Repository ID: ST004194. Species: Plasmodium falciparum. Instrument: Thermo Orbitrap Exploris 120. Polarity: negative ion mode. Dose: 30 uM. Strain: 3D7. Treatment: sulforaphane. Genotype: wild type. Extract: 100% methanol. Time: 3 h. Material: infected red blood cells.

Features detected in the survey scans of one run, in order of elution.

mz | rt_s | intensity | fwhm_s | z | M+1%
153.028 | 704 | 1.2e5 | 8 | - | -
440.114 | 704 | 8.4e4 | 7 | - | -
342.134 | 704 | 6.6e4 | 8 | - | -
93.020 | 704 | 5.8e4 | 6 | - | -
92.022 | 704 | 5.7e4 | 30 | - | -
185.155 | 704 | 5.7e4 | 50 | - | -
587.231 | 705 | 4.7e5 | 4 | - | -
307.115 | 705 | 3.0e5 | 12 | 1 | 14
795.433 | 705 | 2.1e5 | 5 | - | -
589.228 | 705 | 1.7e5 | 3 | - | -
251.065 | 705 | 1.4e5 | 10 | - | -
185.093 | 705 | 8.9e4 | 15 | - | -
193.021 | 705 | 8.0e4 | 8 | - | -
334.126 | 706 | 1.2e5 | 13 | - | -
809.551 | 706 | 1.0e5 | 8 | 1 | 27
125.899 | 706 | 1.0e5 | 17 | - | -
516.169 | 706 | 8.2e4 | 9 | - | -
127.897 | 706 | 6.6e4 | 13 | - | -
116.928 | 707 | 2.6e5 | 13 | - | -
681.420 | 707 | 1.8e5 | 9 | 1 | 36
294.047 | 707 | 1.7e5 | 8 | - | -
211.034 | 707 | 1.4e5 | 10 | - | -
305.011 | 707 | 1.1e5 | 10 | - | -
96.977 | 707 | 9.6e4 | 46 | - | -
287.082 | 707 | 8.7e4 | 53 | - | -
290.099 | 707 | 8.1e4 | 10 | - | -
448.230 | 707 | 5.9e4 | 24 | - | -
743.537 | 708 | 4.0e5 | 19 | - | -
583.383 | 708 | 2.2e5 | 8 | 1 | 34
124.007 | 708 | 1.4e5 | 13 | - | -
617.356 | 708 | 9.7e4 | 21 | 1 | 40
391.285 | 708 | 6.6e4 | 35 | - | -
473.311 | 708 | 5.9e4 | 21 | - | -
774.481 | 708 | 5.9e4 | 14 | - | -
171.041 | 709 | 3.0e5 | 12 | - | -
203.067 | 709 | 2.6e5 | 11 | - | -
409.087 | 709 | 2.3e5 | 12 | - | -
548.312 | 709 | 1.5e5 | 13 | 1 | 32
189.052 | 709 | 1.4e5 | 13 | - | -
547.317 | 709 | 1.1e5 | 30 | - | -
